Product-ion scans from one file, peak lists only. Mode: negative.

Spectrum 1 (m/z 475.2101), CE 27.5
209.1176 [100], 289.1808 [99], 475.2102 [73], 307.1912 [68], 78.9577 [49], 245.1904 [40], 110.9842 [38], 59.0125 [31], 167.0105 [27], 185.0213 [22], 125.0961 [20], 163.1119 [18], 191.1434 [17], 97.0647 [15], 185.1172 [14], 83.0125 [12], 207.1021 [12], 137.0960 [9]

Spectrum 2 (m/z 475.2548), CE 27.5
59.0125 [100], 93.0333 [17], 137.0234 [16], 299.0557 [16], 284.0326 [16], 71.0125 [15], 89.0231 [13], 113.0232 [13], 337.0930 [9], 101.0231 [8], 175.0397 [8], 85.0282 [7], 160.0157 [7], 415.2337 [6], 161.0445 [5], 119.0338 [5], 73.0282 [3]

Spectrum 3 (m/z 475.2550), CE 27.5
59.0125 [100], 299.0561 [8], 284.0326 [8], 71.0126 [8], 89.0232 [7], 113.0234 [7], 101.0234 [5], 415.2343 [4], 85.0282 [4]

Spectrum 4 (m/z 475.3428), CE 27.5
475.3439 [100], 183.1019 [78], 275.2016 [51], 291.2332 [26], 165.0911 [12], 139.1117 [12], 111.0805 [10], 71.0126 [6], 276.2058 [6], 73.0281 [6], 59.0126 [5], 299.0539 [5], 284.0323 [5], 184.1054 [4], 123.0807 [4], 135.0807 [3], 292.2371 [3], 457.3329 [3]

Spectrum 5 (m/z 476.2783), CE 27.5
78.9578 [100], 476.2783 [57], 171.0056 [18], 152.9949 [17], 96.9684 [8]

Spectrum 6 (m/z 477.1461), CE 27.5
135.0289 [100], 75.0074 [30], 59.0126 [5], 71.0125 [5], 89.0231 [4], 96.9686 [4], 133.0498 [4], 72.9918 [3]

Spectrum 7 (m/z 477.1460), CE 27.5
135.0289 [100], 75.0074 [22], 133.0498 [4]

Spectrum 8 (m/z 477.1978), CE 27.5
477.1951 [100], 99.0076 [81], 59.0125 [72], 71.0125 [53], 89.0231 [37], 74.0235 [36], 161.0235 [36], 113.0233 [33], 73.0282 [28], 101.0232 [25], 301.0353 [19], 85.0282 [18], 191.0557 [15], 123.0440 [15], 153.0545 [14], 135.0440 [11], 61.9870 [11], 133.0283 [11]

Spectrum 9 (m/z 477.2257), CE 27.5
197.1175 [100], 477.2257 [91], 309.2069 [68], 78.9578 [43], 110.9841 [33], 167.0107 [28], 291.1967 [23], 111.0804 [21], 185.0212 [12], 169.1228 [9], 310.2113 [9], 198.1213 [7], 211.1339 [7], 263.2015 [4], 199.1335 [4], 265.1801 [3]

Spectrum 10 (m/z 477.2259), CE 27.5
197.1177 [100], 477.2260 [95], 309.2072 [57], 78.9578 [48], 110.9842 [37], 167.0107 [34], 111.0804 [20], 291.1964 [17], 185.0211 [10], 169.1224 [9], 211.1344 [8], 310.2101 [7], 198.1214 [5], 263.2015 [5], 199.1334 [4], 59.0125 [4]

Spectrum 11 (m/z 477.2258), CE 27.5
291.1967 [100], 209.1177 [94], 477.2256 [91], 309.2070 [82], 78.9578 [53], 110.9842 [38], 167.0106 [33], 185.0216 [20], 165.1276 [20], 125.0960 [12], 247.2064 [12], 163.1121 [12], 59.0126 [10], 292.1996 [9], 83.0125 [9], 181.1224 [9], 310.2122 [8], 139.1125 [8]

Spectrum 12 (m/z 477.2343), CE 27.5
477.2346 [100], 345.1917 [84], 71.0125 [77], 59.0125 [65], 101.0232 [60], 85.0282 [34], 113.0233 [30], 73.0282 [28], 61.9870 [27], 89.0231 [25], 161.0446 [22], 99.0076 [19], 83.0126 [17], 346.1948 [8], 119.0340 [7], 55.0176 [7], 159.0290 [6], 87.0076 [5]

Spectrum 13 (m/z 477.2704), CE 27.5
59.0125 [100], 417.2494 [62], 71.0126 [60], 61.9870 [41], 89.0233 [41], 101.0232 [40], 113.0232 [28], 85.0283 [26], 345.1925 [19], 161.0446 [17], 99.0076 [15], 119.0340 [15], 73.0282 [12], 418.2529 [11], 83.0127 [9], 179.0549 [6], 301.0358 [5], 95.0126 [5]

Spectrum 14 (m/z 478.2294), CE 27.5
61.9870 [100], 137.0235 [9], 93.0334 [8], 59.0125 [5]

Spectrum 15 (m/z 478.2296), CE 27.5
61.9870 [100], 59.0126 [4]

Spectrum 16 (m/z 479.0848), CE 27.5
479.0831 [100], 99.0076 [67], 316.0221 [65], 71.0125 [54], 59.0125 [47], 89.0232 [41], 317.0296 [40], 271.0246 [35], 113.0233 [33], 299.0196 [30], 73.0282 [28], 101.0231 [25], 149.0446 [23], 85.0282 [21], 191.0553 [20], 161.0448 [18], 287.0192 [15], 137.0235 [14]

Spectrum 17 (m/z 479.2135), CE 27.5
479.2131 [100], 71.0125 [22], 101.0232 [20], 59.0125 [18], 73.0282 [12], 85.0283 [12], 113.0234 [8], 99.0076 [6], 83.0125 [6], 89.0232 [5], 347.1710 [5], 303.1806 [3], 161.0446 [3], 55.0175 [3], 75.0076 [3], 95.0125 [2], 57.0331 [2], 72.9917 [2]

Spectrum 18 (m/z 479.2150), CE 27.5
479.2124 [100], 347.1708 [90], 71.0125 [43], 59.0125 [36], 101.0232 [33], 303.0411 [32], 85.0282 [22], 301.0354 [21], 73.0282 [18], 302.0387 [18], 113.0233 [16], 61.9870 [14], 99.0076 [12], 89.0232 [11], 161.0444 [10], 348.1746 [10], 83.0125 [9], 285.0409 [9]

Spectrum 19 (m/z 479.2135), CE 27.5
59.0125 [100], 479.2087 [81], 71.0125 [57], 101.0233 [44], 89.0231 [38], 113.0231 [28], 85.0283 [27], 99.0076 [20], 73.0281 [16], 347.1712 [14], 83.0125 [14], 161.0445 [14], 72.9918 [13], 75.0075 [11], 61.9869 [10], 151.0757 [8], 119.0341 [7], 55.0174 [7]

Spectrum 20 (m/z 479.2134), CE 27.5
99.0075 [100], 479.2101 [93], 71.0125 [89], 59.0125 [76], 89.0231 [68], 316.0222 [56], 113.0233 [51], 101.0232 [48], 137.0234 [42], 149.0446 [40], 271.0248 [37], 161.0447 [36], 317.0294 [35], 73.0282 [34], 85.0282 [31], 93.0333 [30], 191.0555 [28], 299.0197 [26]

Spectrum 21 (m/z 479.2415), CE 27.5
311.2227 [100], 479.2414 [64], 78.9577 [35], 110.9842 [23], 167.0107 [20], 211.1336 [19], 293.2124 [15], 197.1178 [14], 312.2261 [10], 185.0213 [9], 181.1227 [6], 129.0910 [5], 199.1337 [5], 113.0960 [5], 171.1018 [4], 99.0803 [4]

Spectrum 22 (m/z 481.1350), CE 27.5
59.0125 [100], 71.0125 [91], 137.0235 [85], 481.1347 [77], 89.0231 [76], 163.0393 [73], 93.0333 [71], 101.0232 [67], 119.0491 [53], 265.0715 [48], 145.0285 [42], 113.0232 [40], 119.0340 [37], 111.0441 [33], 205.0502 [25], 155.0339 [24], 85.0282 [24], 235.0605 [23]

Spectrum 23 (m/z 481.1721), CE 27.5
153.0548 [100], 123.0441 [76], 481.1676 [21], 152.0106 [16], 108.0205 [15], 152.9951 [11], 109.0285 [9], 78.9578 [6], 153.0194 [4], 154.0582 [4], 124.0475 [3], 315.0723 [3]

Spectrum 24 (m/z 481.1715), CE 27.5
481.1713 [100], 108.0206 [67], 152.0106 [65], 109.0285 [41], 153.0185 [21], 61.9870 [7], 85.0283 [5], 71.0126 [5], 95.0127 [3], 183.1018 [3], 123.0076 [3], 101.0232 [2], 113.0232 [2], 315.0713 [2]

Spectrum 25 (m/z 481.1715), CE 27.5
481.1711 [100], 108.0205 [85], 152.0106 [84], 109.0285 [53], 153.0185 [25], 315.0727 [13], 85.0282 [8], 59.0125 [7], 71.0125 [7], 101.0231 [6], 113.0233 [4], 95.0126 [4], 161.0239 [4], 61.9869 [3], 123.0076 [3], 73.0282 [3]

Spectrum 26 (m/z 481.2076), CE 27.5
153.0548 [100], 123.0441 [81], 152.9950 [7], 78.9577 [5], 154.0583 [5], 108.0205 [4], 152.0106 [4], 124.0473 [4]

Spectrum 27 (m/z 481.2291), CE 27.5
99.0076 [100], 71.0125 [69], 89.0231 [67], 59.0125 [64], 149.0446 [57], 481.2289 [54], 113.0233 [47], 191.0554 [46], 101.0232 [39], 73.0282 [35], 349.1871 [33], 85.0283 [24], 161.0447 [24], 131.0338 [15], 233.0665 [14], 119.0340 [10], 119.0491 [8], 72.9917 [8]

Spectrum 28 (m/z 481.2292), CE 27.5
481.2289 [100], 349.1866 [37], 187.1332 [31], 71.0125 [10], 59.0125 [9], 350.1901 [4], 101.0232 [4], 85.0282 [3], 73.0281 [3], 99.0076 [3], 89.0232 [3], 331.1762 [3], 113.0234 [2], 83.0127 [2], 145.0286 [2], 188.1366 [2], 72.9919 [1], 87.0076 [1]

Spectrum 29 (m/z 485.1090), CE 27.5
177.0185 [100], 133.0285 [10], 485.1086 [10], 339.0719 [7], 178.0219 [6], 105.0334 [4]

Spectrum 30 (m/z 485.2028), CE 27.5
59.0125 [100], 161.0447 [48], 71.0126 [42], 101.0232 [28], 425.1816 [24], 113.0233 [21], 85.0282 [18], 73.0282 [13], 98.0236 [12], 263.1295 [10], 99.0075 [10], 96.9684 [9], 161.0239 [6], 83.0126 [6], 61.9869 [6], 89.0232 [6], 159.0294 [6], 179.0346 [5]

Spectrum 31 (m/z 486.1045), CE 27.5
160.0396 [100], 281.0667 [27], 137.0236 [16], 486.1039 [16], 442.1139 [14], 159.0319 [12], 93.0334 [7], 161.0434 [7], 179.0341 [6], 135.0446 [4], 71.0126 [4], 204.0308 [4], 101.0233 [4], 132.0448 [3]

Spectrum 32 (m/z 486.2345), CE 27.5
59.0125 [100], 98.0236 [49], 71.0126 [29], 61.9871 [25], 89.0232 [22], 101.0234 [17], 113.0232 [13], 85.0284 [8], 99.0076 [7], 99.0186 [7], 264.1595 [7], 119.0338 [7], 179.0342 [7], 135.0444 [7], 161.0453 [7], 179.0552 [7], 246.1500 [6], 75.0074 [6]

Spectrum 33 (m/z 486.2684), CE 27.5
337.2173 [100], 88.0392 [62], 338.2205 [14], 486.2717 [14], 96.9588 [3]

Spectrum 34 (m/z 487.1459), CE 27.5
307.0824 [100], 59.0125 [76], 179.0342 [62], 71.0126 [47], 89.0232 [42], 135.0442 [40], 101.0232 [28], 113.0232 [25], 277.0721 [21], 247.0612 [21], 205.0504 [19], 451.2183 [17], 119.0339 [17], 85.0283 [14], 161.0236 [14], 179.1073 [12], 245.0815 [12], 134.0367 [11]

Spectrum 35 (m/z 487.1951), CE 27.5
209.1176 [100], 487.1946 [69], 152.9948 [34], 78.9577 [23], 227.1283 [16], 455.1685 [15], 83.0490 [8], 210.1210 [7], 163.1118 [6], 165.1278 [4], 227.0317 [3], 61.9870 [3]

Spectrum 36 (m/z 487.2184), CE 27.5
59.0125 [100], 99.0076 [96], 89.0232 [96], 71.0125 [86], 179.0551 [75], 101.0232 [46], 119.0339 [38], 113.0233 [35], 179.0342 [25], 135.0441 [19], 209.1179 [19], 161.0446 [19], 85.0283 [15], 161.0237 [12], 143.0341 [11], 83.0126 [11], 73.0282 [8], 152.9949 [7]

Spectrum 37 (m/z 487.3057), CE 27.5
179.0343 [100], 487.3058 [77], 135.0442 [58], 161.0236 [27], 59.0125 [17], 145.0286 [15], 133.0286 [10], 113.0234 [9], 71.0126 [8], 89.0232 [6], 180.0377 [6], 85.0283 [5], 119.0494 [5], 101.0232 [5], 117.0334 [5], 99.0076 [4], 134.0367 [4], 136.0475 [3]

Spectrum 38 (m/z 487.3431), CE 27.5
487.3429 [100], 469.3319 [1]

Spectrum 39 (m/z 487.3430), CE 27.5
487.3430 [100], 69.1945 [2]

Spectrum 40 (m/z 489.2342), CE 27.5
99.0076 [100], 59.0125 [87], 71.0125 [44], 191.0554 [42], 89.0232 [38], 73.0282 [35], 149.0446 [30], 101.0232 [21], 113.0234 [19], 203.0555 [14], 489.2298 [12], 131.0341 [12], 161.0446 [10], 85.0282 [9], 447.2221 [8], 119.0339 [6], 125.0234 [5], 83.0126 [5]

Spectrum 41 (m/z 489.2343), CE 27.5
99.0076 [100], 59.0125 [88], 71.0126 [42], 191.0555 [40], 89.0232 [39], 73.0282 [33], 149.0446 [29], 101.0232 [22], 113.0234 [18], 203.0555 [16], 489.2291 [12], 131.0339 [11], 161.0447 [10], 85.0282 [9], 447.2234 [8], 119.0338 [5], 83.0126 [4], 125.0235 [4]

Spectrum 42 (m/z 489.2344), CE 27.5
59.0125 [100], 71.0125 [8], 101.0232 [6], 171.1021 [5], 89.0231 [4], 113.0234 [4]

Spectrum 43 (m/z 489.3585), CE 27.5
489.3607 [100], 429.3368 [6], 59.0125 [4], 71.0489 [2], 78.9578 [1], 471.3057 [1], 427.3190 [1], 71.0126 [1], 430.3423 [1], 443.3174 [1], 57.0332 [1], 265.2170 [1], 267.1980 [1], 285.1856 [1], 61.9870 [1], 73.0283 [1], 89.0235 [1], 152.9950 [1]

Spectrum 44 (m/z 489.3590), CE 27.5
489.3627 [100], 293.2124 [22], 445.3748 [16], 78.9578 [9], 427.3608 [7], 59.0124 [5], 113.0963 [3], 57.0331 [3], 446.3783 [3], 71.0489 [2], 152.9950 [2], 471.3138 [2], 401.3416 [2], 171.0058 [1], 397.3093 [1], 428.3654 [1], 83.0491 [1], 443.3599 [1]

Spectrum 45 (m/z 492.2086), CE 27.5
130.0863 [100], 131.0899 [4]

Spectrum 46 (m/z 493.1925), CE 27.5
493.1922 [100], 99.0076 [46], 71.0125 [24], 59.0125 [23], 89.0231 [17], 113.0233 [16], 73.0282 [13], 101.0232 [11], 85.0282 [10], 191.0554 [8], 149.0450 [6], 161.0448 [5], 131.0336 [5], 181.0861 [4], 137.0959 [4], 145.0283 [3], 87.0074 [3], 119.0340 [3]

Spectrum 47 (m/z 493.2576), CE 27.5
279.2330 [100], 475.2469 [29], 152.9949 [17], 78.9577 [16], 280.2363 [12], 213.0170 [8], 493.2598 [7], 476.2509 [4], 195.0051 [4], 138.9793 [4]

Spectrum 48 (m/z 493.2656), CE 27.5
59.0125 [100], 75.0075 [88], 213.1490 [64], 71.0125 [36], 227.1649 [34], 255.1598 [30], 73.0281 [21], 237.1494 [20], 209.1538 [16], 101.0233 [16], 195.1383 [15], 183.1378 [11], 433.2821 [11], 85.0285 [11], 113.0233 [9], 89.0231 [8], 99.0077 [7], 72.9918 [7]

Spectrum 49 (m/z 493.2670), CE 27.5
59.0125 [100], 89.0232 [61], 71.0125 [49], 101.0233 [30], 179.0552 [28], 119.0339 [28], 113.0233 [22], 61.9870 [12], 145.0284 [11], 433.2444 [11], 85.0282 [10], 161.0447 [9], 143.0337 [7], 137.0233 [6], 163.0391 [6], 119.0481 [5], 73.0283 [5], 95.0127 [4]

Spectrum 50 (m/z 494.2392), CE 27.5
61.9870 [100], 145.0287 [5], 431.2428 [4]

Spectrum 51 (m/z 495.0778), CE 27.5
315.0146 [100], 71.0125 [95], 495.0789 [83], 59.0125 [72], 101.0232 [68], 333.1919 [52], 287.0196 [47], 61.9870 [44], 85.0282 [40], 89.0231 [38], 113.0234 [36], 178.9977 [34], 271.0249 [34], 99.0076 [34], 151.0026 [29], 161.0447 [28], 299.0195 [27], 73.0281 [27]

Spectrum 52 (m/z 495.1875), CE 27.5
167.0341 [100], 152.0106 [49], 108.0206 [28], 145.0286 [14], 123.0442 [11], 168.0375 [5], 117.0335 [5], 61.9870 [3]

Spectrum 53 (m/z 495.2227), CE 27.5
137.0234 [100], 93.0333 [60], 327.2177 [6], 138.0269 [4], 171.1017 [3]

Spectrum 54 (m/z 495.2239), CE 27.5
137.0235 [100], 495.2251 [12], 138.0269 [4]

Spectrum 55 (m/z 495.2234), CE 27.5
137.0234 [100], 93.0334 [70], 138.0267 [4]

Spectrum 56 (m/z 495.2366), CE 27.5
495.2365 [100], 327.2176 [60], 61.9870 [52], 78.9578 [34], 171.1018 [30], 110.9842 [25], 211.1334 [23], 167.0105 [17], 229.1441 [15], 85.0283 [10], 328.2209 [7], 185.0208 [5], 97.0647 [5], 183.1387 [4], 221.1179 [4], 291.1960 [3], 127.1117 [2], 57.0331 [2]

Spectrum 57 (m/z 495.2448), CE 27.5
495.2448 [100], 59.0125 [50], 71.0126 [45], 101.0233 [39], 89.0232 [26], 113.0233 [20], 85.0282 [19], 119.0340 [13], 333.1918 [11], 73.0282 [10], 83.0126 [7], 161.0448 [6], 99.0074 [5], 111.0078 [4], 72.9920 [3], 95.0128 [3], 159.0289 [3], 87.0074 [3]

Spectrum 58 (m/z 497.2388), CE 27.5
139.0391 [100], 121.0284 [8], 93.0333 [7], 140.0425 [4], 152.9950 [3]

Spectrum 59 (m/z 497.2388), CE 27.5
139.0391 [100], 121.0284 [8], 93.0333 [7], 140.0425 [4], 152.9950 [3]

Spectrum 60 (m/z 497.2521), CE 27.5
329.2332 [100], 497.2523 [85], 171.1017 [42], 211.1333 [32], 229.1440 [19], 78.9577 [19], 110.9841 [15], 139.1118 [14], 330.2365 [10], 185.0213 [8], 167.0106 [8], 127.1119 [8], 99.0803 [7], 183.1385 [5]

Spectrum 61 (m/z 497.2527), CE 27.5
497.2526 [100], 329.2332 [71], 171.1018 [42], 78.9578 [32], 211.1333 [29], 110.9842 [25], 229.1442 [19], 167.0106 [17], 139.1119 [12], 59.0125 [9], 99.0803 [8], 127.1118 [8], 330.2372 [6], 185.0213 [6], 183.1381 [5], 293.2118 [3], 212.1367 [3], 172.1054 [3]

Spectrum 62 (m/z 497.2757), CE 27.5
497.2758 [100], 59.0125 [44], 293.2124 [28], 73.0282 [24], 71.0126 [24], 101.0233 [17], 455.2650 [16], 275.2018 [8], 83.0126 [7], 437.2542 [7], 113.0234 [6], 89.0232 [6], 85.0283 [4], 294.2159 [3], 87.0075 [2], 456.2664 [2], 223.1336 [2], 119.0339 [2]

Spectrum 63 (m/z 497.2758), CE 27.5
497.2757 [100], 455.2650 [93], 437.2543 [70], 59.0125 [67], 293.2121 [59], 71.0126 [54], 113.0233 [29], 85.0283 [29], 101.0232 [25], 275.2014 [24], 73.0282 [15], 89.0232 [14], 456.2686 [14], 438.2573 [9], 95.0127 [9], 83.0126 [8], 294.2165 [7], 87.0076 [5]

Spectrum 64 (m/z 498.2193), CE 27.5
61.9870 [100], 59.0125 [5]

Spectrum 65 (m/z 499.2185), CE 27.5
499.2188 [100], 83.0126 [85], 101.0232 [76], 127.0027 [44], 73.0282 [33], 71.0125 [23], 99.0076 [19], 59.0125 [16], 85.0283 [12], 113.0234 [9], 57.0332 [7], 55.0177 [7], 89.0231 [7], 161.0447 [5], 119.0341 [3], 84.0158 [3]

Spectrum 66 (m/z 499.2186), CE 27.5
499.2187 [100], 83.0126 [68], 101.0232 [65], 127.0027 [35], 73.0282 [22], 71.0126 [18], 59.0125 [17], 99.0076 [13], 89.0232 [9], 85.0282 [8], 113.0232 [7], 55.0176 [4], 57.0333 [4], 119.0339 [4], 161.0445 [2], 88.9868 [2]

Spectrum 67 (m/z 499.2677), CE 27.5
271.2278 [100], 59.0125 [72], 152.9948 [12], 78.9578 [10], 272.2311 [9], 245.0425 [6], 455.3123 [5], 171.0053 [3]

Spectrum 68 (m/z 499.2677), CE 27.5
271.2278 [100], 59.0125 [72], 152.9948 [12], 78.9578 [10], 272.2311 [9], 245.0425 [6], 455.3123 [5], 171.0053 [3]

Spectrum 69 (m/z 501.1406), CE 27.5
119.0492 [100], 163.0392 [51], 323.0772 [29], 337.0927 [27], 161.0235 [26], 175.0393 [25], 501.1415 [23], 160.0157 [21], 134.0364 [12], 193.0499 [11], 177.0550 [10], 133.0285 [8], 71.0125 [6], 59.0125 [6], 135.0442 [6], 179.0343 [5], 120.0525 [5], 132.0206 [4]

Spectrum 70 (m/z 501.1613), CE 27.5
161.0235 [100], 501.1613 [43], 133.0285 [27], 59.0125 [10], 101.0233 [7], 193.0704 [6], 71.0126 [6], 162.0269 [5], 135.0441 [5], 89.0232 [5], 85.0284 [4]

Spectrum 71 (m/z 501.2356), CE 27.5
59.0125 [100], 71.0126 [85], 119.0491 [81], 89.0232 [80], 99.0076 [71], 149.0447 [52], 163.0391 [47], 101.0232 [44], 113.0234 [37], 85.0282 [36], 73.0282 [34], 463.2172 [32], 161.0235 [32], 175.0390 [28], 61.9871 [26], 129.0181 [26], 160.0159 [24], 193.0499 [23]

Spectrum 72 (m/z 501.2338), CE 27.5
89.0232 [100], 149.0446 [89], 99.0076 [76], 59.0125 [71], 71.0126 [66], 113.0233 [40], 101.0233 [33], 191.0553 [31], 73.0282 [25], 501.2357 [23], 233.0657 [21], 85.0283 [20], 131.0338 [19], 161.0448 [18], 83.0125 [15], 119.0340 [11], 72.9918 [8], 127.0024 [7]

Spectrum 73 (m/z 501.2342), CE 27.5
89.0232 [100], 59.0125 [98], 149.0446 [83], 99.0076 [77], 71.0126 [74], 113.0233 [45], 191.0558 [33], 101.0233 [29], 73.0283 [21], 85.0284 [18], 119.0342 [17], 131.0345 [16], 161.0447 [14], 72.9918 [10], 233.0662 [10], 325.0539 [9], 83.0125 [8], 465.2317 [8]

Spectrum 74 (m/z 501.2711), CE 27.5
59.0125 [100], 483.3120 [10], 83.0489 [4]

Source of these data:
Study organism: Catalpa ovata
Instrument: Q Exactive
Title: Reference metabolome of Catalpa ovata, several tissues, redundant spectra removed
